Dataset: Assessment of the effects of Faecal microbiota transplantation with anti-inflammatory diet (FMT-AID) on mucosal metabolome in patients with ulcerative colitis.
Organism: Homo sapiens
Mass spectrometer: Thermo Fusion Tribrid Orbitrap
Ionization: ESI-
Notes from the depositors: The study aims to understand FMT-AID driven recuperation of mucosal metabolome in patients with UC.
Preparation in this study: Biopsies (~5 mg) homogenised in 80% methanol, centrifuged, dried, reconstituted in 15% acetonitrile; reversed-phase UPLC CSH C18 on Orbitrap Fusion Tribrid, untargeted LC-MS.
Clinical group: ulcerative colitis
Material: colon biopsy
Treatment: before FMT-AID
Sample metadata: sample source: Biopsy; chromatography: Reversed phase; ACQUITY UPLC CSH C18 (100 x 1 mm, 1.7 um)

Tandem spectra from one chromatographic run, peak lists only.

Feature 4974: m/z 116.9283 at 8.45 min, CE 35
strong (>30%): 116.9277 99.9251
medium (5-30%): 100.9253
weak (<5%): 73.0288

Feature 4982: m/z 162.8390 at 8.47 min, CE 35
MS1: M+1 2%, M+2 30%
strong (>30%): 162.8382
medium (5-30%): 118.9914 94.9243 91.0548
weak (<5%): 141.0130 133.0563 81.9710 75.8818

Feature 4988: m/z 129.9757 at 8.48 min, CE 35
strong (>30%): 61.9878
medium (5-30%): 88.0396 73.9785

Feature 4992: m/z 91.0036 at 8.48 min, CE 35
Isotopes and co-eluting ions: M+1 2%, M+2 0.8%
strong (>30%): 75.4882 65.5165 58.4198 54.3119

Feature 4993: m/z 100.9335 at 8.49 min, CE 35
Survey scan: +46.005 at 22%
strong (>30%): 83.5685 69.8360 68.2958 68.2258 67.5810 66.7545 64.3138 55.5468 54.1046 52.8558

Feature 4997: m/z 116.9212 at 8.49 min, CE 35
strong (>30%): 99.9251
medium (5-30%): 100.9252
weak (<5%): 73.0288

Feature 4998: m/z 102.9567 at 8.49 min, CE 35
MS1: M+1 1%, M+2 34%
strong (>30%): 88.9087 72.1870 71.0731 68.3707 67.4046 65.7111 61.4145

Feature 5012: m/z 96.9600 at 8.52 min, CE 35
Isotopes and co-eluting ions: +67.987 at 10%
strong (>30%): 96.9595 79.9568 78.9584
weak (<5%): 68.0919

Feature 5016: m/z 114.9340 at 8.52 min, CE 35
strong (>30%): 114.9333 97.9307
medium (5-30%): 101.1129 91.1280 62.9905

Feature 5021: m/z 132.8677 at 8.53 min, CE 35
strong (>30%): 115.9200 100.9329
medium (5-30%): 132.8669 102.9372 102.9314 99.9251
weak (<5%): 96.9690 52.9331

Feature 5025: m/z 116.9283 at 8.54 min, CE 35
strong (>30%): 116.9278 99.9251
medium (5-30%): 100.9253
weak (<5%): 73.0288

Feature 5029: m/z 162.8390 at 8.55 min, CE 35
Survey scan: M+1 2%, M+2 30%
strong (>30%): 162.8381
medium (5-30%): 91.0547
weak (<5%): 147.0316 121.0966
